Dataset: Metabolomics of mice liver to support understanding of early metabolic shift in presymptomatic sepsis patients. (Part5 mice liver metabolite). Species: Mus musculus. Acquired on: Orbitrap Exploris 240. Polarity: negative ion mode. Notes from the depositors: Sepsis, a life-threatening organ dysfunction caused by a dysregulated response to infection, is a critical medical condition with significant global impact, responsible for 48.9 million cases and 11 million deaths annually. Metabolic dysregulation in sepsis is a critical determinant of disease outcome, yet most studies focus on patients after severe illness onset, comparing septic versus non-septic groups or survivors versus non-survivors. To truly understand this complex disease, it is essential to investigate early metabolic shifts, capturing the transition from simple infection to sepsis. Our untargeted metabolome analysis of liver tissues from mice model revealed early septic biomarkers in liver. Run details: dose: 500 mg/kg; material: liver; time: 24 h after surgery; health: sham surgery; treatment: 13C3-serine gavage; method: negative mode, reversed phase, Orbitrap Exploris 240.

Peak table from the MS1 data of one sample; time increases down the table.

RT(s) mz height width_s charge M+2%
308 227.905 5.9e4 7 - -
308 229.902 4.5e4 7 - -
308 432.124 4.3e4 3 - -
308 197.902 2.3e5 15 - -
308 161.850 1.7e5 14 - -
308 116.929 1.5e5 43 - -
308 325.989 1.3e5 3 - -
308 336.018 1.3e5 3 - -
308 346.045 1.1e5 3 - -
308 255.822 1.0e5 25 - -
308 283.856 6.5e4 13 - -
308 213.873 6.2e4 14 - -
308 123.878 5.9e4 14 - -
308 346.056 5.8e4 3 - -
309 536.113 5.4e4 4 1 -
309 237.088 4.4e4 3 - -
310 209.834 1.4e5 13 - -
310 173.926 9.5e4 16 - -
310 199.899 9.3e4 15 - -
310 133.907 8.7e4 11 - -
310 344.076 8.2e4 3 - -
310 293.885 8.2e4 14 - -
310 189.870 7.1e4 13 - -
310 294.110 6.0e4 3 - -
310 316.152 5.7e4 3 - -
310 226.900 5.1e4 15 - -
310 119.908 4.8e4 4 - -
310 267.848 4.4e4 15 - -
310 240.872 4.0e4 15 - -
311 231.871 9.4e4 26 - -
311 330.131 5.1e4 3 - -
311 259.816 3.7e4 15 - -
311 375.943 1.6e5 3 - -
311 385.972 1.5e5 3 - -
311 396.001 1.4e5 3 - -
311 377.940 1.1e5 3 - -
311 138.056 1.1e5 3 - -
311 387.969 6.2e4 3 - -
311 306.910 5.0e4 3 - -
311 316.939 4.7e4 2 - -
312 251.104 1.7e5 3 - -
312 485.284 8.1e4 3 - -
313 126.881 2.2e5 14 - -
313 136.863 1.1e5 16 - -
313 357.226 9.1e4 3 - -
313 533.204 8.5e4 2 - -
313 360.071 6.2e4 3 - -
313 210.885 4.9e4 15 - -
313 246.965 3.9e4 25 - -
314 308.125 1.3e5 3 - -
314 187.873 9.9e4 14 - -
314 148.879 8.4e4 15 - -
314 165.844 5.4e4 13 - -
314 230.843 4.9e4 13 - -
314 143.884 4.8e4 13 - -
314 242.887 4.4e4 13 - -
315 163.847 1.5e5 13 - -
315 332.031 1.5e5 3 - -
315 821.908 1.5e5 3 2 -
315 219.863 1.2e5 14 - -
315 197.808 1.1e5 15 - -
315 195.811 9.2e4 14 - -
315 322.002 9.0e4 3 - -
315 311.974 8.7e4 3 - -
315 303.913 8.0e4 15 - -
315 228.846 7.8e4 14 - -
315 223.902 7.6e4 15 - -
315 248.904 7.2e4 27 - -
315 199.805 5.6e4 15 - -
315 287.034 4.9e4 3 - -
315 279.906 4.5e4 13 - -
315 265.890 4.2e4 13 - -
315 285.853 4.1e4 7 - -
315 275.918 4.1e4 15 - -
316 281.114 6.7e4 3 - -
316 328.827 6.3e4 26 - -
317 185.884 3.9e4 25 - -
317 346.162 3.8e4 4 - -
317 865.424 1.1e5 3 2 -
317 460.205 5.9e4 3 - -
318 357.961 2.0e5 3 - -
318 239.903 1.8e5 28 - -
318 321.985 1.6e5 3 - -
318 359.958 1.4e5 3 - -
318 344.183 1.1e5 3 - -
318 332.014 1.1e5 3 - -
318 375.969 7.9e4 3 - -
318 308.864 6.9e4 27 - -
318 133.907 6.8e4 5 - -
318 482.790 6.6e4 22 - -
318 243.890 5.5e4 24 - -
318 377.965 5.1e4 3 - -
318 351.028 3.8e4 3 - -
319 531.221 1.2e5 3 1 -
319 340.005 9.7e4 3 - -
319 342.002 6.1e4 3 - -
319 352.031 4.0e4 3 - -
320 350.034 1.0e5 3 - -
320 400.231 4.4e4 3 - -
320 427.991 2.6e5 3 1 -
